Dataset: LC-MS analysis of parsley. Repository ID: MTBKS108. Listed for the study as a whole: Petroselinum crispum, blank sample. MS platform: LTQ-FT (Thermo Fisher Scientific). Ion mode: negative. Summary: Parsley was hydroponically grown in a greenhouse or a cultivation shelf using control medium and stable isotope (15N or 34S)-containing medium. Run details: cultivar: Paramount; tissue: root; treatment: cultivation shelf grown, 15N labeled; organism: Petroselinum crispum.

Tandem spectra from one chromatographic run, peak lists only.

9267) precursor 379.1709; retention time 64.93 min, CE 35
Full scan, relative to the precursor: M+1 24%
    121.052   88
    237.169   344
    247.233   87
    259.314   143
    275.241   41
    283.155   718
    289.299   273
    291.242   804
    301.274   443
    333.205   411
    335.190   999
    341.181   200
    345.341   110
    358.992   136
    360.265   82
    361.359   43

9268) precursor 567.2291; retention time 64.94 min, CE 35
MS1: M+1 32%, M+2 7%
    181.073   54
    257.167   310
    275.137   380
    291.240   41
    307.116   334
    309.268   999
    359.425   46
    437.213   62
    471.314   54
    521.236   115
    522.298   92
    523.449   457
    546.244   42
    549.302   115

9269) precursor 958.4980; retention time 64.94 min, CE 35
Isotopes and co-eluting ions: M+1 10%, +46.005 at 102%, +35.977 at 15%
    454.537   220
    455.519   150
    456.482   155
    457.361   91
    523.487   546
    524.480   999
    525.549   889
    526.570   227
    551.644   86
    553.675   94
    571.556   61
    595.417   120
    596.300   260
    597.470   455
    598.370   108
    613.551   175
    614.569   136
    615.532   282
    616.516   114
    731.566   60
    732.580   210
    733.557   298
    734.614   210
    795.434   224
    895.846   103
    896.623   69
    939.482   544
    940.498   241

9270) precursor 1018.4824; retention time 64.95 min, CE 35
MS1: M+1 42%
    398.934   229
    447.660   151
    513.086   887
    671.390   136
    687.734   799
    692.503   999
    748.141   638
    831.984   210
    839.314   467
    870.277   384
    888.521   229
    939.780   301
    959.010   794
    974.122   600
    1000.435   181

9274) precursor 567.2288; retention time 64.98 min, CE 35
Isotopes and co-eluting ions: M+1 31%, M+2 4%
    181.100   47
    257.177   269
    275.106   324
    291.237   70
    307.115   184
    309.122   999
    470.331   47
    520.889   48
    522.580   65
    523.351   211
    549.296   116

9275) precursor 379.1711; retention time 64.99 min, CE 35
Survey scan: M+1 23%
    120.912   85
    179.185   80
    204.128   79
    220.937   80
    237.117   237
    259.205   70
    283.293   755
    289.119   299
    291.168   999
    301.366   592
    317.299   146
    333.055   377
    333.691   127
    335.242   797
    335.865   62
    341.096   208
    343.317   131
    345.399   95
    349.416   61
    351.115   74
    358.989   183
    360.185   88

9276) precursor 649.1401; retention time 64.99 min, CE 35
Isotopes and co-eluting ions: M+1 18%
    323.120   53
    561.045   42
    603.001   43
    605.301   999
    613.879   66
    631.299   289
    632.341   88

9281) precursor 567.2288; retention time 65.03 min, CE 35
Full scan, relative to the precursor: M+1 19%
    257.042   167
    275.045   331
    289.188   53
    291.136   53
    307.181   127
    309.172   999
    310.990   50
    437.004   59
    471.350   57
    523.143   80
    549.358   68

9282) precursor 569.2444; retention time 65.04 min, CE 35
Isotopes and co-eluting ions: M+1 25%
    257.120   97
    275.103   72
    291.098   49
    309.125   999

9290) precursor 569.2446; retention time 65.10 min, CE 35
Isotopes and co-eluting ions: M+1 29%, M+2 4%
    257.058   81
    275.103   85
    291.125   47
    308.327   110
    309.148   999

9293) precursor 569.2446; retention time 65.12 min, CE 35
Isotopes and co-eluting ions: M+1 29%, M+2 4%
    257.091   94
    275.158   74
    276.084   45
    291.066   43
    309.071   999
    310.114   463
    524.162   59

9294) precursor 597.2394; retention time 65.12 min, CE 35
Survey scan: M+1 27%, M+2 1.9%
    257.123   139
    275.114   510
    276.146   78
    321.235   999
    322.268   325
    579.216   166
    580.138   76

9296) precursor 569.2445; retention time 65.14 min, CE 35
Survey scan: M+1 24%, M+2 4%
    257.116   56
    275.101   54
    290.887   62
    309.095   999
    310.100   460
    524.235   41

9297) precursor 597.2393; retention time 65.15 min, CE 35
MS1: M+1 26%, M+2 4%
    213.070   49
    256.990   156
    258.107   47
    275.076   656
    276.170   86
    321.231   999
    322.266   326
    467.173   51
    579.274   176
    580.294   77

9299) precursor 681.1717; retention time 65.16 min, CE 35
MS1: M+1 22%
    257.160   87
    275.179   87
    291.214   69
    309.171   999
    439.221   111
    601.282   313
    635.279   130
    663.153   201

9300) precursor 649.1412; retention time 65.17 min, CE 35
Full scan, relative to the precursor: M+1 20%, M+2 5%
    396.991   85
    520.376   41
    553.013   55
    569.657   77
    603.095   47
    605.306   999
    612.391   112
    613.348   63
    630.865   68

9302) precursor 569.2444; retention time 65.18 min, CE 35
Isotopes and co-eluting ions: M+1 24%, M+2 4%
    257.091   72
    275.101   62
    291.112   45
    309.081   999
    310.132   560
    552.318   48

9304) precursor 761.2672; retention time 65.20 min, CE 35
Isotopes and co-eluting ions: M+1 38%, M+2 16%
    232.962   158
    309.241   52
    343.058   54
    355.244   69
    361.245   113
    363.144   380
    373.107   88
    389.402   59
    405.181   79
    407.172   740
    417.493   136
    420.982   57
    433.249   118
    439.170   162
    451.275   999
    465.094   83
    482.468   100
    483.154   517
    485.272   298
    517.388   52
    547.098   51
    561.289   124
    602.369   87
    609.363   99
    715.272   117
    717.542   150
    724.858   109
    743.304   878

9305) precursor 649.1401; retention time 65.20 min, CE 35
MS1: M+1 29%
    325.966   47
    352.236   57
    398.295   100
    409.305   47
    443.117   63
    474.457   55
    498.165   44
    501.654   48
    542.986   43
    549.707   44
    559.345   43
    580.329   56
    604.456   220
    605.419   999
    611.067   144
    612.639   63
    616.073   62
    630.285   118
    631.306   48

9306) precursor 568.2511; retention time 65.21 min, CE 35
    256.126   76
    274.280   71
    275.224   93
    290.147   43
    308.146   999
    309.120   83
    310.235   81
    317.031   46
    366.364   41
    522.340   91
    524.606   54
    550.341   96

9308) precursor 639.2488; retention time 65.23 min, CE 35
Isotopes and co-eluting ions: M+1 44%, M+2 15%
    315.264   41
    529.242   85
    563.286   386
    589.377   121
    607.254   999

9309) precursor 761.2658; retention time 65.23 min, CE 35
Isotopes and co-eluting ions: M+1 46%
    233.009   105
    243.148   68
    285.248   60
    311.219   77
    329.297   115
    361.224   88
    363.225   154
    372.357   88
    373.351   174
    389.195   169
    405.296   181
    407.331   812
    417.229   72
    433.149   69
    437.245   69
    439.158   82
    451.262   999
    465.273   101
    483.217   285
    485.195   142
    487.140   56
    609.357   76
    699.406   178
    717.281   145
    725.221   132
    729.279   102
    742.574   99
    743.278   891

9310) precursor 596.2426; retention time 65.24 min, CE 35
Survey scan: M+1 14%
    180.069   84
    180.920   84
    256.083   204
    274.162   643
    321.215   999
    466.057   67
    467.298   42
    550.171   51
    552.045   42
    560.318   74
    575.517   43
    577.193   74
    578.289   168

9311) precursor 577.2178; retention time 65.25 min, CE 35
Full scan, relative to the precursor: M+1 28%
    373.462   42
    403.236   999
    415.231   120
    459.283   142
    461.295   49
    515.358   50
    517.368   59
    531.625   93
    533.323   154
    559.195   120

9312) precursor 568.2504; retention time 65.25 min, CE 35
    256.151   150
    257.134   51
    276.153   43
    290.141   41
    308.126   999
    309.166   68
    310.008   44
    523.445   50
    532.202   125
    535.125   44

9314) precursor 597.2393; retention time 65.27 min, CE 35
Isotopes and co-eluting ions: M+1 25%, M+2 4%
    257.115   124
    274.266   59
    275.193   372
    321.223   999
    467.305   53
    578.673   45
    579.348   101

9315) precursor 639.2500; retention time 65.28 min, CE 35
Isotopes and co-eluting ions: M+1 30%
    315.242   57
    529.274   67
    563.310   275
    589.345   119
    607.295   999
    621.264   75

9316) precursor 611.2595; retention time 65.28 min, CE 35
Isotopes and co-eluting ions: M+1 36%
    475.280   194
    493.217   72
    519.132   314
    535.177   85
    578.675   177
    579.333   999

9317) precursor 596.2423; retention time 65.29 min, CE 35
    256.099   166
    274.164   487
    321.274   999
    466.246   70
    578.082   171

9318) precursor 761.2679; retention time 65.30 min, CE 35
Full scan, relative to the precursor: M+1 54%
    343.226   102
    345.209   66
    362.798   84
    363.407   84
    373.135   106
    386.956   100
    389.151   220
    399.466   61
    406.299   64
    407.270   517
    417.172   145
    433.015   123
    439.138   396
    451.344   999
    482.469   102
    483.320   189
    485.474   112
    567.270   93
    591.467   75
    609.395   79
    613.314   89
    631.557   77
    696.474   61
    714.762   60
    715.455   95
    717.304   109
    725.237   109
    743.335   999

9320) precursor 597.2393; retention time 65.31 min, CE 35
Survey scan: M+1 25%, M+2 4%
    256.977   136
    274.068   43
    275.114   447
    321.261   999
    467.191   88
    579.332   111

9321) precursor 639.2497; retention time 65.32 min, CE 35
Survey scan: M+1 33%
    315.325   83
    529.266   53
    563.423   191
    589.343   88
    607.293   999
    621.336   52

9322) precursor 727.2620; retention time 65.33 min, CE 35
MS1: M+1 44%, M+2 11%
    231.914   122
    233.036   138
    275.169   175
    309.088   86
    311.119   88
    321.120   195
    329.192   142
    355.171   167
    363.343   128
    373.292   267
    389.096   65
    397.134   65
    407.268   281
    433.118   559
    450.300   189
    451.256   897
    475.284   70
    597.297   78
    605.316   197
    631.342   86
    649.473   186
    665.507   84
    675.385   154
    683.257   580
    691.416   51
    692.248   155
    693.291   629
    709.202   999

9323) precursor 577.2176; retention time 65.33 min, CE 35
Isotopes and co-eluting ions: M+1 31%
    199.087   65
    403.299   999
    415.298   130
    459.211   133
    502.936   50
    508.012   110
    517.026   46
    533.271   130
    559.377   108

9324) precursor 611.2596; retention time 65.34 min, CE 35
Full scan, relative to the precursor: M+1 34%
    303.335   112
    335.084   58
    389.324   57
    391.324   82
    419.218   69
    449.166   45
    474.912   55
    475.566   83
    517.327   42
    518.743   85
    519.377   207
    535.369   60
    551.383   59
    567.051   50
    578.237   67
    579.265   999
    593.149   42

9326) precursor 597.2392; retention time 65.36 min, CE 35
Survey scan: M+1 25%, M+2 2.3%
    256.980   165
    274.278   71
    275.198   469
    321.226   999
    467.208   86
    579.109   119

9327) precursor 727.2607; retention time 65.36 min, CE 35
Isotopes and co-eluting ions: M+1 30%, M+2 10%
    233.011   163
    243.038   122
    275.231   270
    321.155   66
    328.851   151
    355.178   105
    363.246   132
    373.231   211
    389.139   79
    399.276   91
    407.179   355
    415.146   63
    417.259   95
    433.116   341
    450.360   306
    451.266   887
    475.254   115
    563.441   65
    597.172   234
    649.364   159
    665.350   117
    675.480   134
    682.481   91
    683.354   283
    692.162   70
    693.341   841
    708.179   160
    709.350   999

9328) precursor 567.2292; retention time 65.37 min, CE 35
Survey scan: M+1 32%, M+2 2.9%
    181.012   162
    213.130   41
    257.165   461
    275.191   702
    291.218   205
    307.265   79
    309.109   999
    359.219   86
    437.210   111
    523.200   91
    547.443   60
    549.418   209

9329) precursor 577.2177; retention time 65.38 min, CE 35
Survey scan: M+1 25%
    403.266   999
    415.445   75
    459.336   66
    515.018   42
    531.010   53
    533.316   80
    559.301   112

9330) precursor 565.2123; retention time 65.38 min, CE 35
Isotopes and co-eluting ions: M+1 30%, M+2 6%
    257.163   54
    270.028   50
    275.221   179
    291.157   63
    309.174   999
    469.431   243
    487.384   74
    505.517   90
    519.249   45
    521.271   123
    547.335   148

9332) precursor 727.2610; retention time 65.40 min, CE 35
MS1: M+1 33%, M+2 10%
    233.044   203
    269.143   78
    275.180   214
    303.098   132
    309.136   82
    311.144   73
    321.235   238
    329.136   171
    355.205   119
    363.228   65
    373.185   162
    389.228   79
    399.221   79
    407.295   204
    417.195   153
    432.462   83
    433.289   352
    450.141   150
    451.159   864
    563.355   69
    597.361   196
    649.421   156
    682.610   108
    683.458   209
    692.508   188
    693.368   635
    708.283   201
    709.393   999

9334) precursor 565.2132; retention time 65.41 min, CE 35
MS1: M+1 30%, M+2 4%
    181.128   74
    187.007   62
    213.119   42
    257.021   453
    275.150   549
    291.161   74
    307.171   53
    309.065   999
    310.188   58
    311.090   158
    343.177   47
    357.188   56
    359.319   66
    437.179   142
    489.268   52
    523.366   98
    549.124   219
    549.917   64

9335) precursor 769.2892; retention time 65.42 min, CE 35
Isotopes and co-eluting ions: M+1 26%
    493.216   103
    511.220   999

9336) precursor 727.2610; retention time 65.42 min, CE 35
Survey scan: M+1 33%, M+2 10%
    232.987   225
    275.295   136
    287.095   64
    303.228   79
    311.102   89
    321.044   171
    329.113   170
    355.213   148
    363.011   69
    373.174   240
    407.275   251
    415.153   68
    417.178   197
    433.109   388
    451.203   999
    452.261   199
    475.250   118
    597.336   113
    598.222   69
    649.258   106
    665.521   82
    675.495   110
    683.306   260
    684.502   78
    693.302   692
    694.268   338
    709.228   991
    710.229   510

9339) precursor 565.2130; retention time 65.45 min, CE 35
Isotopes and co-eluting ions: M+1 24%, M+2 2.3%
    180.980   110
    187.024   78
    213.108   88
    257.168   503
    275.204   425
    291.182   194
    307.112   61
    309.182   999
    310.157   113
    311.118   208
    360.930   63
    437.123   134
    470.344   52
    471.253   61
    521.317   65
    523.267   86
    548.208   51
    549.294   226

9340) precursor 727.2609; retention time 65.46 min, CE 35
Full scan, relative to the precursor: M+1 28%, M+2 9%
    233.090   298
    275.295   162
    321.272   157
    329.170   212
    355.111   180
    373.256   296
    389.247   168
    399.115   72
    407.221   263
    408.230   92
    417.120   174
    433.146   568
    434.114   177
    450.124   78
    451.194   993
    452.186   185
    563.426   88
    597.364   91
    598.445   85
    605.466   107
    649.215   178
    683.390   306
    684.410   151
    692.029   91
    693.211   823
    694.328   322
    709.289   999
    710.218   518

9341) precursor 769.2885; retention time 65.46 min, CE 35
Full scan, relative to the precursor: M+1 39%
    477.343   57
    493.305   101
    511.324   999

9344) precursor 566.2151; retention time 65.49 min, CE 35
    257.120   91
    274.150   207
    275.046   112
    291.225   45
    307.994   89
    309.128   999
    310.236   642
    402.224   67
    403.165   103
    434.281   54
    469.468   133
    470.454   73
    478.188   72
    488.501   71
    504.343   47
    506.331   46
    522.245   291
    527.188   44
    530.209   73
    545.511   104
    547.485   207
    548.318   289

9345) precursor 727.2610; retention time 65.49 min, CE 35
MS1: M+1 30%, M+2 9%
    233.169   123
    243.129   81
    275.307   59
    303.259   87
    321.116   164
    329.193   204
    355.191   112
    363.132   57
    373.179   169
    399.245   102
    407.187   368
    415.200   56
    417.277   92
    433.220   494
    434.205   63
    451.164   999
    452.117   171
    475.444   132
    484.897   76
    542.197   55
    597.261   199
    649.376   157
    675.183   63
    683.310   259
    693.188   582
    694.369   245
    709.244   765
    710.343   249

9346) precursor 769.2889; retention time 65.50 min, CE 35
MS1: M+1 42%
    459.247   40
    477.382   51
    493.234   115
    511.197   999

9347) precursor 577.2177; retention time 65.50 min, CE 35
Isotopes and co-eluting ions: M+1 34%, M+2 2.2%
    320.172   75
    383.381   43
    397.411   54
    403.169   202
    404.183   999
    460.178   123
    540.479   64
    568.593   64
